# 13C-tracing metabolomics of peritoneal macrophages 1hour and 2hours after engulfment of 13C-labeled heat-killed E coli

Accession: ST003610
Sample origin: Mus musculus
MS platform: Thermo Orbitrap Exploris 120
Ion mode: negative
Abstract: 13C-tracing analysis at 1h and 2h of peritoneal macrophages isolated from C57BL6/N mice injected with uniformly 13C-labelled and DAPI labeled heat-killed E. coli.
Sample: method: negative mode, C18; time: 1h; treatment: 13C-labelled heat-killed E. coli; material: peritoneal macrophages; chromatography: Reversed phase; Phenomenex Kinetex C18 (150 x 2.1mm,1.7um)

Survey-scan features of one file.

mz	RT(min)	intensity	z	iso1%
724.484	3.57	1.0e5	-	-
590.472	3.58	1.8e5	-	-
481.115	3.58	1.0e5	-	-
100.934	3.58	1.0e5	-	-
92.928	3.58	9.6e5	-	-
365.280	3.58	3.8e5	-	-
157.863	3.58	2.1e5	-	-
573.323	3.58	1.4e5	-	-
407.060	3.58	9.5e4	-	-
757.657	3.59	8.0e5	1	58
445.372	3.59	6.7e5	1	30
567.536	3.59	6.6e5	1	45
341.223	3.59	3.4e5	-	-
329.270	3.59	2.7e5	-	-
523.350	3.59	2.6e5	-	-
68.174	3.59	2.1e5	-	-
70.816	3.59	1.4e5	-	-
423.145	3.59	1.3e5	-	-
513.303	3.59	1.1e5	-	-
692.539	3.59	9.4e4	-	-
820.499	3.59	9.2e4	-	-
589.469	3.59	3.8e5	-	-
525.374	3.59	3.8e5	-	-
83.025	3.59	3.2e5	-	-
289.070	3.59	2.6e5	-	-
367.250	3.59	1.2e5	-	-
402.164	3.59	1.1e5	-	-
279.047	3.59	4.8e5	-	-
844.564	3.59	2.4e5	-	-
351.231	3.59	1.4e5	-	-
582.403	3.59	1.1e5	-	-
687.479	3.59	1.1e5	-	-
817.623	3.59	1.0e5	-	-
365.249	3.60	4.0e5	-	-
389.292	3.60	2.3e5	-	-
538.396	3.60	1.1e5	-	-
753.548	3.60	9.4e4	-	-
275.059	3.60	9.2e4	-	-
445.256	3.60	9.0e4	-	-
91.317	3.60	1.7e5	-	-
874.491	3.60	1.0e5	-	-
745.558	3.60	1.0e5	-	-
343.220	3.60	9.4e4	-	-
570.466	3.61	1.1e5	-	-
823.564	3.61	9.1e4	-	-
134.891	3.61	1.3e5	-	-
147.019	3.61	1.0e5	-	-
484.331	3.61	1.0e5	-	-
657.454	3.61	9.8e4	-	-
699.478	3.61	9.2e4	-	-
345.256	3.62	3.1e5	-	-
681.553	3.62	3.1e5	-	-
640.579	3.62	1.3e5	-	-
291.067	3.62	1.2e5	-	-
347.254	3.62	1.0e5	-	-
697.463	3.62	9.1e4	-	-
365.279	3.62	3.4e5	-	-
661.376	3.62	1.8e5	1	36
389.326	3.62	1.7e5	-	-
442.266	3.62	1.6e5	-	-
639.576	3.62	1.5e5	-	-
444.261	3.62	1.1e5	-	-
367.269	3.63	8.5e5	-	-
403.138	3.63	3.5e5	-	-
822.560	3.63	1.4e5	-	-
166.994	3.63	1.3e5	-	-
110.899	3.63	1.1e5	-	-
389.298	3.63	1.3e5	-	-
161.914	3.63	1.1e5	-	-
99.926	3.64	4.0e5	-	-
761.561	3.64	9.2e4	-	-
367.246	3.64	2.4e5	-	-
278.055	3.64	1.5e5	-	-
127.341	3.64	1.4e5	-	-
341.044	3.64	1.3e5	-	-
405.268	3.64	9.9e4	-	-
583.398	3.64	9.4e4	-	-
818.527	3.64	3.6e5	-	-
509.337	3.64	3.5e5	-	-
737.516	3.64	2.6e5	-	-
509.342	3.64	2.2e5	-	-
447.236	3.64	1.8e5	-	-
585.528	3.64	1.2e5	-	-
714.428	3.64	1.1e5	-	-
288.072	3.65	9.7e4	-	-
216.854	3.66	8.6e5	-	-
159.939	3.66	7.2e5	-	-
80.917	3.66	6.8e5	-	-
734.534	3.66	5.7e5	1	44
369.268	3.66	3.9e5	-	-
509.387	3.66	3.0e5	-	-
91.317	3.66	1.7e5	-	-
97.328	3.66	1.2e5	-	-
169.016	3.66	9.1e4	-	-
365.281	3.66	3.2e5	-	-
114.949	3.66	2.7e5	-	-
681.544	3.66	2.2e5	-	-
365.244	3.66	1.5e5	-	-
511.350	3.66	1.1e5	-	-
117.933	3.66	1.0e5	-	-
753.590	3.66	1.0e5	-	-
503.209	3.66	1.0e5	-	-
612.386	3.66	9.5e4	-	-
118.933	3.67	5.5e5	-	-
796.544	3.67	2.8e5	-	-
217.854	3.67	2.2e5	-	-
773.634	3.67	2.2e5	1	76
793.558	3.67	1.7e5	-	-
829.571	3.67	1.5e5	-	-
799.554	3.67	1.2e5	-	-
135.042	3.67	1.2e5	-	-
823.563	3.67	1.0e5	-	-
337.018	3.67	9.9e4	-	-
736.530	3.67	2.8e5	-	-
537.394	3.67	2.8e5	-	-
275.071	3.67	1.8e5	-	-
371.138	3.67	1.2e5	-	-
790.538	3.68	2.9e5	-	-
201.957	3.68	2.8e5	-	-
151.874	3.68	1.2e5	-	-
134.898	3.68	1.9e5	-	-
840.532	3.68	1.6e5	-	-
80.975	3.68	1.5e5	-	-
611.330	3.68	1.2e5	-	-
248.973	3.68	1.1e5	-	-
275.050	3.68	9.2e4	-	-
762.508	3.68	1.9e5	-	-
702.597	3.69	4.8e5	-	-
156.945	3.69	4.0e5	-	-
453.271	3.69	1.5e5	-	-
678.453	3.69	1.2e5	-	-
389.287	3.69	1.1e5	-	-
687.479	3.69	3.1e5	2	87
778.576	3.69	2.1e5	-	-
461.349	3.69	9.3e4	-	-
137.024	3.69	9.2e4	-	-
130.957	3.70	5.1e5	-	-
594.376	3.70	3.4e5	-	-
802.553	3.70	2.8e5	1	52
87.009	3.70	2.4e5	-	-
828.568	3.70	2.4e5	-	-
726.545	3.70	1.9e5	-	-
592.364	3.70	1.6e5	-	-
818.549	3.70	1.3e5	-	-
686.972	3.70	1.2e5	-	-
551.363	3.70	1.2e5	-	-
527.254	3.70	9.4e4	-	-
795.551	3.70	3.8e5	-	-
101.024	3.70	3.8e5	-	-
710.471	3.70	3.7e5	2	53
128.035	3.70	3.6e5	-	-
738.629	3.70	3.1e5	1	40
132.954	3.70	2.3e5	-	-
724.524	3.70	2.1e5	1	35
536.406	3.70	1.9e5	-	-
684.957	3.70	1.7e5	-	-
824.498	3.70	1.4e5	-	-
735.619	3.70	1.4e5	-	-
850.491	3.70	1.1e5	-	-
281.249	3.70	9.9e4	-	-
467.287	3.71	7.7e5	1	26
701.594	3.71	7.3e5	-	-
329.288	3.71	5.0e5	1	23
716.524	3.71	5.0e5	1	46
847.647	3.71	4.4e5	1	50
417.341	3.71	3.8e5	-	-
673.463	3.71	2.6e5	-	-
72.993	3.71	2.3e5	-	-
723.479	3.71	2.2e5	2	84
698.513	3.71	2.0e5	-	-
712.487	3.71	2.0e5	2	100
407.266	3.71	1.9e5	-	-
200.986	3.71	1.6e5	-	-
680.471	3.71	1.5e5	-	-
698.972	3.71	1.5e5	2	102
857.676	3.71	1.5e5	-	-
673.481	3.71	1.4e5	-	-
563.417	3.71	1.3e5	-	-
645.450	3.71	1.1e5	-	-
85.171	3.71	1.0e5	-	-
173.046	3.71	1.0e5	-	-
281.129	3.71	9.7e4	-	-
259.119	3.71	9.4e4	-	-
784.514	3.71	1.0e6	1	42
593.373	3.71	9.0e5	-	-
782.498	3.71	8.8e5	1	51
103.040	3.71	6.8e5	-	-
808.514	3.71	6.8e5	1	43
792.576	3.71	6.7e5	1	43
818.592	3.71	5.3e5	1	49
762.529	3.71	5.2e5	1	45
88.004	3.71	5.2e5	-	-
734.498	3.71	4.7e5	1	49
885.550	3.71	4.7e5	1	58
772.529	3.71	4.1e5	1	57
232.925	3.71	3.9e5	-	-
287.994	3.71	3.6e5	-	-
365.164	3.71	3.6e5	-	-
700.529	3.71	3.4e5	1	62
516.323	3.71	3.3e5	-	-
